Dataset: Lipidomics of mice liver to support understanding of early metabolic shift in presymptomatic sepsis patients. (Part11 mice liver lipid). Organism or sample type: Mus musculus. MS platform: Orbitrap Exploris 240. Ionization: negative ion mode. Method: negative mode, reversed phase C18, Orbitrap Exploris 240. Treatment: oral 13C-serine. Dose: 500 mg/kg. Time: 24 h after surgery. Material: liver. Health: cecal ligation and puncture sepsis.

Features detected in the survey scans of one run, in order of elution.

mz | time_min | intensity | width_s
784.050 | 4.44 | 6.4e5 | 5
753.964 | 4.44 | 5.4e5 | 5
788.075 | 4.44 | 5.1e5 | 5
824.004 | 4.44 | 4.2e5 | 5
813.975 | 4.44 | 3.4e5 | 5
1026.162 | 4.44 | 2.7e5 | 3
1025.161 | 4.44 | 2.4e5 | 3
780.044 | 4.44 | 2.2e5 | 6
834.033 | 4.44 | 1.9e5 | 3
771.108 | 4.44 | 1.9e5 | 5
798.101 | 4.44 | 1.8e5 | 5
737.012 | 4.44 | 1.5e5 | 5
788.997 | 4.44 | 1.4e5 | 4
805.077 | 4.45 | 8.2e5 | 4
953.121 | 4.45 | 4.6e5 | 5
954.123 | 4.45 | 4.5e5 | 5
768.072 | 4.45 | 1.6e5 | 5
761.997 | 4.45 | 1.3e5 | 5
720.993 | 4.46 | 1.7e5 | 5
695.130 | 4.47 | 7.1e5 | 5
618.477 | 4.48 | 4.7e5 | 5
564.344 | 4.49 | 4.8e5 | 5
221.842 | 4.50 | 2.2e5 | 41
789.144 | 4.55 | 3.2e5 | 5
519.103 | 4.56 | 2.0e5 | 8
725.122 | 4.60 | 3.8e5 | 8
829.134 | 4.62 | 1.1e6 | 6
579.070 | 4.62 | 3.0e5 | 7
669.120 | 4.62 | 2.9e5 | 7
848.058 | 4.62 | 2.9e5 | 7
858.087 | 4.62 | 2.2e5 | 6
795.147 | 4.62 | 1.8e5 | 7
341.049 | 4.63 | 2.9e5 | 15
249.978 | 4.63 | 2.2e5 | 3
618.477 | 4.65 | 1.8e5 | 6
695.130 | 4.68 | 4.0e5 | 3
881.517 | 4.68 | 2.3e5 | 5
920.029 | 4.70 | 3.3e5 | 2
888.127 | 4.70 | 2.0e5 | 2
905.114 | 4.70 | 1.9e5 | 2
943.068 | 4.70 | 1.5e5 | 3
923.142 | 4.71 | 9.7e5 | 9
925.140 | 4.72 | 6.5e5 | 8
872.184 | 4.72 | 4.6e5 | 7
508.876 | 4.72 | 4.5e5 | 10
434.871 | 4.73 | 3.2e5 | 8
248.900 | 4.73 | 2.9e5 | 6
878.157 | 4.74 | 1.1e6 | 10
201.071 | 4.74 | 1.0e6 | 5
440.888 | 4.74 | 7.9e5 | 5
837.175 | 4.74 | 7.4e5 | 4
242.943 | 4.74 | 7.4e5 | 169
805.097 | 4.74 | 7.0e5 | 6
783.187 | 4.74 | 6.5e5 | 5
581.140 | 4.74 | 5.7e5 | 4
845.164 | 4.74 | 4.7e5 | 10
848.161 | 4.74 | 4.4e5 | 8
378.918 | 4.74 | 3.7e5 | 18
311.169 | 4.74 | 3.5e5 | 7
915.191 | 4.74 | 3.2e5 | 8
200.802 | 4.74 | 3.0e5 | 6
944.064 | 4.74 | 3.0e5 | 10
201.052 | 4.74 | 2.7e5 | 5
828.196 | 4.75 | 8.6e5 | 6
203.074 | 4.75 | 7.9e5 | 6
924.143 | 4.75 | 7.7e5 | 10
805.293 | 4.75 | 7.4e5 | 3
886.124 | 4.75 | 6.1e5 | 6
941.147 | 4.75 | 5.4e5 | 10
683.435 | 4.75 | 5.4e5 | 4
243.053 | 4.75 | 5.2e5 | 4
887.052 | 4.75 | 5.2e5 | 14
507.120 | 4.75 | 5.2e5 | 4
227.496 | 4.75 | 4.8e5 | 6
310.931 | 4.75 | 3.8e5 | 154
917.168 | 4.75 | 3.0e5 | 12
391.091 | 4.75 | 2.8e5 | 5
372.901 | 4.77 | 4.7e5 | 10
871.184 | 4.78 | 5.6e5 | 8
847.161 | 4.78 | 5.2e5 | 10
570.846 | 4.78 | 4.3e5 | 8
846.165 | 4.78 | 3.4e5 | 10
902.115 | 4.79 | 7.6e5 | 8
920.030 | 4.81 | 3.9e5 | 6
618.476 | 4.81 | 2.9e5 | 3
638.833 | 4.81 | 1.8e5 | 16
887.211 | 4.81 | 1.3e5 | 3
857.517 | 4.82 | 3.7e5 | 4
905.065 | 4.82 | 2.1e5 | 11
889.050 | 4.82 | 1.3e5 | 5
893.155 | 4.83 | 2.4e5 | 5
908.061 | 4.83 | 1.6e5 | 6
919.031 | 4.84 | 1.3e5 | 5
819.517 | 4.85 | 1.1e6 | 7
695.130 | 4.85 | 5.4e5 | 5
872.545 | 4.85 | 1.5e5 | 8
935.067 | 4.88 | 3.1e5 | 3
934.067 | 4.88 | 3.1e5 | 5
818.065 | 4.88 | 1.4e5 | 7
407.295 | 4.88 | 1.3e5 | 4
857.131 | 4.90 | 1.1e6 | 6
235.926 | 4.90 | 1.4e5 | 10
810.131 | 4.90 | 1.3e5 | 5
924.038 | 4.91 | 7.4e5 | 5
806.134 | 4.91 | 7.3e5 | 5
699.095 | 4.91 | 4.8e5 | 5
905.980 | 4.91 | 4.5e5 | 5
919.166 | 4.91 | 3.8e5 | 5
903.979 | 4.91 | 3.8e5 | 5
955.095 | 4.91 | 3.5e5 | 5
938.091 | 4.91 | 2.3e5 | 5
788.147 | 4.91 | 1.9e5 | 5
976.019 | 4.91 | 1.7e5 | 5
743.486 | 4.91 | 1.7e5 | 3
873.215 | 4.91 | 1.2e5 | 3
799.140 | 4.92 | 5.3e5 | 7
869.010 | 4.92 | 3.1e5 | 5
581.049 | 4.92 | 2.6e5 | 5
940.089 | 4.92 | 2.5e5 | 5
653.088 | 4.92 | 2.4e5 | 5
203.074 | 4.92 | 2.4e5 | 5
717.105 | 4.92 | 2.0e5 | 5
872.064 | 4.92 | 1.5e5 | 5
974.020 | 4.92 | 1.5e5 | 5
787.147 | 4.93 | 2.2e5 | 5
873.010 | 4.93 | 2.1e5 | 3
203.082 | 4.93 | 2.1e5 | 5
965.990 | 4.93 | 1.8e5 | 6
964.991 | 4.93 | 1.2e5 | 5
815.141 | 4.94 | 1.4e5 | 5
446.905 | 4.95 | 1.2e5 | 24
891.097 | 4.96 | 1.3e5 | 5
798.529 | 4.99 | 2.9e5 | 7
793.168 | 4.99 | 1.6e5 | 5
794.172 | 5.00 | 1.6e5 | 5
829.134 | 5.03 | 2.7e5 | 6
784.492 | 5.03 | 2.4e5 | 5
205.840 | 5.06 | 1.4e5 | 21
848.544 | 5.07 | 3.4e5 | 8
803.104 | 5.08 | 2.1e5 | 6
919.075 | 5.08 | 1.8e5 | 5
849.110 | 5.08 | 1.4e5 | 5
859.130 | 5.09 | 2.1e5 | 9
804.106 | 5.09 | 2.0e5 | 5
727.108 | 5.09 | 1.5e5 | 13
953.122 | 5.10 | 4.2e5 | 7
816.539 | 5.10 | 3.1e5 | 6
817.158 | 5.10 | 2.0e5 | 14
805.105 | 5.10 | 1.8e5 | 5
1069.099 | 5.10 | 1.4e5 | 6
588.466 | 5.12 | 5.9e5 | 5
729.108 | 5.12 | 1.8e5 | 7
999.129 | 5.12 | 1.5e5 | 6
745.111 | 5.13 | 3.7e5 | 7
563.130 | 5.13 | 2.3e5 | 5
769.148 | 5.13 | 1.4e5 | 4
252.997 | 5.13 | 1.3e5 | 24
709.181 | 5.14 | 3.0e5 | 6
795.518 | 5.14 | 2.5e5 | 5
228.960 | 5.14 | 1.5e5 | 20
204.974 | 5.14 | 1.3e5 | 25
494.245 | 5.14 | 1.3e5 | 16
672.099 | 5.15 | 2.9e5 | 5
764.037 | 5.15 | 2.6e5 | 5
662.084 | 5.15 | 2.5e5 | 6
579.161 | 5.15 | 2.0e5 | 5
729.177 | 5.15 | 1.7e5 | 5
738.136 | 5.15 | 1.6e5 | 5
754.008 | 5.15 | 1.4e5 | 6
623.168 | 5.15 | 1.4e5 | 5
704.026 | 5.16 | 1.0e6 | 6
724.083 | 5.16 | 4.7e5 | 5
708.021 | 5.16 | 4.0e5 | 5
671.099 | 5.16 | 3.9e5 | 5
219.845 | 5.16 | 3.2e5 | 20
822.530 | 5.16 | 2.5e5 | 11
728.107 | 5.16 | 2.5e5 | 7
461.116 | 5.16 | 2.3e5 | 7
673.098 | 5.16 | 2.1e5 | 5
730.105 | 5.16 | 1.8e5 | 6
718.046 | 5.16 | 1.8e5 | 5
409.311 | 5.16 | 1.7e5 | 5
693.998 | 5.16 | 1.6e5 | 6
756.006 | 5.16 | 1.5e5 | 6
977.171 | 5.17 | 2.7e5 | 5
881.518 | 5.17 | 2.7e5 | 6
739.136 | 5.17 | 1.5e5 | 7
980.171 | 5.17 | 1.3e5 | 6
769.502 | 5.18 | 8.8e5 | 6
784.491 | 5.18 | 1.6e5 | 7
829.114 | 5.22 | 4.5e5 | 4
838.012 | 5.22 | 1.3e5 | 3
755.115 | 5.24 | 4.9e5 | 4
840.008 | 5.24 | 1.5e5 | 4
681.422 | 5.26 | 3.5e5 | 6
786.108 | 5.26 | 2.0e5 | 7
203.087 | 5.27 | 8.7e5 | 5
744.205 | 5.27 | 4.6e5 | 3
909.089 | 5.27 | 3.7e5 | 6
845.025 | 5.27 | 2.9e5 | 5
